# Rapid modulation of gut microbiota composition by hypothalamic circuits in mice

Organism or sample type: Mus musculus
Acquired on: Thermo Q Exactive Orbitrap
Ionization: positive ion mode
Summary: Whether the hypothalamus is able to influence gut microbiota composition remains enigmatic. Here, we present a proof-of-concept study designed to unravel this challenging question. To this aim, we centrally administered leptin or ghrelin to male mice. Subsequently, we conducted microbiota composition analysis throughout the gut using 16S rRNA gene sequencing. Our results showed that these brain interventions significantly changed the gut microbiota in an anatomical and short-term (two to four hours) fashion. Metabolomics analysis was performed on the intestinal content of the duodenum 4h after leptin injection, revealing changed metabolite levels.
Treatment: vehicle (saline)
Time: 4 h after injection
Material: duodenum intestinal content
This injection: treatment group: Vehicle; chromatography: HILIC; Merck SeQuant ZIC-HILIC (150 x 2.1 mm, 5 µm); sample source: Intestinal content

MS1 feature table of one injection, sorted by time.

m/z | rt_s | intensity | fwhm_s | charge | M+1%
130.159 | 406 | 4.9e5 | 20 | - | -
730.536 | 406 | 2.5e5 | 13 | 1 | 48
532.996 | 406 | 4.5e4 | 33 | - | -
83.057 | 409 | 3.3e5 | 56 | - | -
142.123 | 412 | 1.7e6 | 16 | 1 | 10
772.583 | 412 | 4.7e5 | 10 | 1 | 46
72.081 | 412 | 2.7e5 | 30 | - | -
443.323 | 412 | 2.4e5 | 20 | - | -
170.081 | 412 | 1.5e5 | 20 | - | -
279.170 | 416 | 1.3e6 | 13 | - | -
174.124 | 416 | 4.2e5 | 13 | - | -
852.559 | 416 | 2.7e5 | 10 | 1 | 37
388.305 | 416 | 2.1e5 | 26 | - | -
880.589 | 416 | 1.8e5 | 16 | 1 | 37
122.096 | 416 | 1.5e5 | 13 | - | -
83.052 | 416 | 1.1e5 | 46 | - | -
84.057 | 419 | 1.5e6 | 131 | - | -
462.267 | 419 | 9.7e5 | 16 | 1 | 35
128.107 | 419 | 9.6e5 | 13 | 1 | 7
536.324 | 419 | 8.0e5 | 19 | 1 | 22
203.139 | 419 | 3.8e5 | 23 | - | -
133.330 | 419 | 2.5e5 | 19 | - | -
455.322 | 419 | 2.3e5 | 13 | - | -
101.071 | 419 | 2.0e5 | 46 | - | -
61.029 | 419 | 9.4e4 | 23 | - | -
533.653 | 419 | 9.2e4 | 23 | - | -
133.580 | 419 | 8.1e4 | 19 | - | -
226.658 | 419 | 7.2e4 | 23 | - | -
576.330 | 419 | 6.8e4 | 19 | - | -
129.073 | 419 | 4.9e4 | 23 | - | -
154.061 | 419 | 4.4e4 | 39 | - | -
83.039 | 422 | 4.2e5 | 19 | - | -
481.281 | 422 | 3.5e5 | 23 | - | -
83.055 | 422 | 1.6e5 | 36 | - | -
533.391 | 422 | 1.4e5 | 23 | - | -
302.196 | 422 | 9.4e4 | 26 | - | -
83.047 | 422 | 7.1e4 | 78 | - | -
355.340 | 422 | 3.6e4 | 95 | - | -
531.310 | 425 | 8.3e5 | 13 | 1 | 36
550.351 | 425 | 1.8e5 | 10 | - | -
441.307 | 429 | 1.0e6 | 13 | 1 | 21
187.123 | 429 | 8.9e5 | 13 | - | -
342.238 | 429 | 8.4e5 | 16 | - | -
230.138 | 429 | 4.9e5 | 20 | - | -
264.126 | 429 | 4.8e5 | 10 | - | -
247.165 | 429 | 4.5e5 | 10 | - | -
547.304 | 429 | 2.1e5 | 10 | - | -
158.096 | 429 | 1.4e5 | 13 | - | -
514.283 | 429 | 1.2e5 | 23 | - | -
170.096 | 429 | 1.1e5 | 10 | - | -
206.085 | 429 | 8.5e4 | 36 | - | -
182.154 | 429 | 8.4e4 | 42 | - | -
186.149 | 429 | 5.4e4 | 39 | - | -
226.118 | 429 | 4.8e4 | 26 | - | -
256.263 | 429 | 4.7e4 | 36 | - | -
118.123 | 432 | 7.3e5 | 13 | - | -
475.291 | 432 | 5.1e5 | 19 | 1 | 25
174.149 | 432 | 3.6e5 | 16 | - | -
374.253 | 432 | 3.4e5 | 13 | - | -
202.144 | 432 | 2.1e5 | 16 | - | -
70.065 | 432 | 1.4e5 | 26 | - | -
381.311 | 432 | 1.1e5 | 19 | - | -
213.159 | 432 | 1.0e5 | 19 | - | -
346.233 | 432 | 9.8e4 | 20 | - | -
102.128 | 432 | 7.8e4 | 16 | - | -
92.037 | 432 | 4.0e4 | 16 | - | -
378.238 | 435 | 1.3e6 | 13 | - | -
220.108 | 435 | 1.1e6 | 13 | - | -
235.111 | 435 | 9.5e5 | 13 | - | -
304.211 | 435 | 8.9e5 | 16 | 1 | 17
170.081 | 435 | 4.8e5 | 16 | - | -
99.092 | 435 | 3.0e5 | 13 | - | -
120.081 | 435 | 2.7e5 | 16 | - | -
88.112 | 435 | 2.0e5 | 59 | - | -
173.092 | 435 | 1.6e5 | 52 | - | -
62.037 | 435 | 1.0e5 | 26 | - | -
169.133 | 435 | 8.0e4 | 13 | - | -
166.065 | 435 | 7.5e4 | 39 | - | -
377.228 | 435 | 7.1e4 | 20 | - | -
185.165 | 435 | 6.8e4 | 29 | - | -
290.159 | 435 | 6.1e4 | 16 | - | -
586.360 | 435 | 5.6e4 | 29 | - | -
97.076 | 435 | 3.6e4 | 26 | - | -
812.543 | 438 | 5.2e5 | 13 | 1 | 43
152.070 | 438 | 5.1e5 | 13 | - | -
162.058 | 438 | 4.9e5 | 55 | - | -
429.307 | 438 | 4.2e5 | 16 | 1 | 19
836.542 | 438 | 4.0e5 | 10 | 1 | 51
346.331 | 438 | 2.6e5 | 13 | - | -
410.209 | 438 | 2.3e5 | 16 | - | -
572.401 | 438 | 2.2e5 | 13 | - | -
224.095 | 438 | 1.7e5 | 13 | - | -
461.278 | 438 | 1.4e5 | 16 | - | -
151.086 | 438 | 1.4e5 | 16 | - | -
540.375 | 438 | 1.3e5 | 23 | 1 | 30
174.112 | 438 | 1.1e5 | 26 | - | -
187.108 | 438 | 1.1e5 | 55 | - | -
515.283 | 438 | 9.1e4 | 23 | - | -
115.050 | 438 | 8.8e4 | 52 | - | -
206.048 | 438 | 6.0e4 | 26 | - | -
81.025 | 438 | 5.1e4 | 81 | - | -
132.065 | 438 | 4.4e4 | 59 | - | -
130.159 | 442 | 1.3e6 | 13 | - | -
118.086 | 442 | 1.0e6 | 36 | - | -
83.040 | 442 | 5.4e5 | 20 | - | -
85.028 | 442 | 3.0e5 | 10 | - | -
130.050 | 442 | 2.8e5 | 71 | - | -
129.066 | 442 | 1.8e5 | 59 | - | -
288.180 | 442 | 1.6e5 | 13 | - | -
145.133 | 442 | 1.4e5 | 55 | - | -
158.154 | 442 | 1.4e5 | 16 | - | -
152.107 | 442 | 1.3e5 | 16 | - | -
414.234 | 442 | 1.3e5 | 16 | - | -
400.218 | 442 | 1.2e5 | 13 | - | -
194.117 | 442 | 1.2e5 | 29 | - | -
81.042 | 442 | 1.2e5 | 29 | - | -
170.092 | 442 | 9.5e4 | 23 | - | -
150.077 | 442 | 6.6e4 | 42 | - | -
324.289 | 442 | 6.4e4 | 23 | - | -
95.057 | 442 | 5.6e4 | 26 | - | -
168.123 | 442 | 5.5e4 | 26 | - | -
143.118 | 442 | 5.3e4 | 36 | - | -
267.171 | 442 | 4.7e4 | 29 | - | -
167.090 | 442 | 4.6e4 | 36 | - | -
147.076 | 442 | 4.6e4 | 36 | - | -
112.087 | 442 | 4.5e4 | 23 | - | -
302.207 | 442 | 4.0e4 | 33 | - | -
788.543 | 445 | 1.5e6 | 20 | 1 | 45
86.096 | 445 | 1.1e6 | 16 | - | -
514.160 | 445 | 9.5e5 | 13 | 1 | 20
148.043 | 445 | 9.4e5 | 62 | - | -
112.050 | 445 | 7.1e5 | 13 | - | -
210.112 | 445 | 4.7e5 | 13 | - | -
72.081 | 445 | 4.7e5 | 23 | - | -
316.284 | 445 | 4.4e5 | 13 | - | -
499.250 | 445 | 2.9e5 | 10 | - | -
387.260 | 445 | 2.6e5 | 13 | - | -
215.139 | 445 | 2.4e5 | 13 | - | -
85.084 | 445 | 2.0e5 | 121 | - | -
176.128 | 445 | 2.0e5 | 13 | - | -
760.511 | 445 | 1.9e5 | 10 | - | -
113.034 | 445 | 1.2e5 | 55 | - | -
300.289 | 445 | 9.9e4 | 13 | - | -
520.508 | 445 | 9.9e4 | 72 | - | -
786.526 | 445 | 9.5e4 | 13 | - | -
369.351 | 445 | 9.2e4 | 88 | - | -
130.533 | 445 | 8.9e4 | 20 | - | -
372.310 | 445 | 7.8e4 | 36 | - | -
525.303 | 445 | 6.5e4 | 20 | - | -
97.040 | 445 | 5.1e4 | 23 | - | -
117.074 | 445 | 3.5e4 | 26 | - | -
222.097 | 448 | 1.1e6 | 10 | - | -
118.086 | 448 | 1.0e6 | 16 | - | -
441.306 | 448 | 9.6e5 | 13 | 1 | 22
204.087 | 448 | 7.9e5 | 13 | - | -
350.101 | 448 | 7.6e5 | 20 | 1 | 15
514.302 | 448 | 5.9e5 | 13 | - | -
73.076 | 448 | 3.6e5 | 16 | - | -
196.097 | 448 | 3.2e5 | 13 | - | -
267.145 | 448 | 2.7e5 | 13 | - | -
439.291 | 448 | 2.5e5 | 29 | - | -
505.192 | 448 | 2.5e5 | 13 | - | -
124.076 | 448 | 2.1e5 | 16 | - | -
380.217 | 448 | 1.7e5 | 13 | - | -
144.066 | 448 | 1.3e5 | 62 | - | -
501.267 | 448 | 1.1e5 | 16 | - | -
165.102 | 448 | 9.0e4 | 42 | - | -
182.081 | 448 | 7.7e4 | 39 | - | -
153.102 | 448 | 4.5e4 | 26 | - | -
362.209 | 451 | 1.1e6 | 20 | 1 | 18
221.095 | 451 | 1.0e6 | 13 | - | -
126.055 | 451 | 1.5e5 | 20 | - | -
180.102 | 451 | 7.0e4 | 29 | - | -
181.988 | 451 | 5.1e4 | 29 | - | -
144.102 | 455 | 1.4e6 | 16 | - | -
415.291 | 455 | 1.4e6 | 23 | 1 | 21
494.360 | 455 | 1.0e6 | 10 | - | -
118.123 | 455 | 6.5e5 | 16 | - | -
279.079 | 455 | 5.6e5 | 23 | - | -
385.342 | 455 | 3.0e5 | 13 | - | -
148.097 | 455 | 2.6e5 | 33 | - | -
159.149 | 455 | 2.5e5 | 13 | - | -
141.102 | 455 | 1.9e5 | 29 | - | -
186.124 | 455 | 1.8e5 | 16 | - | -
98.060 | 455 | 1.5e5 | 13 | - | -
145.985 | 455 | 1.5e5 | 55 | - | -
168.065 | 455 | 1.2e5 | 10 | - | -
110.060 | 455 | 9.6e4 | 23 | - | -
122.060 | 455 | 9.4e4 | 49 | - | -
190.144 | 455 | 8.6e4 | 13 | - | -
106.052 | 455 | 8.0e4 | 58 | - | -
158.117 | 455 | 6.8e4 | 42 | - | -
179.064 | 455 | 6.7e4 | 39 | - | -
126.091 | 455 | 6.6e4 | 39 | - | -
227.175 | 455 | 6.5e4 | 29 | - | -
85.076 | 455 | 5.9e4 | 20 | - | -
464.313 | 458 | 1.4e6 | 10 | 1 | 24
116.071 | 458 | 7.4e5 | 59 | - | -
72.081 | 458 | 6.1e5 | 13 | - | -
532.293 | 458 | 3.2e5 | 16 | - | -
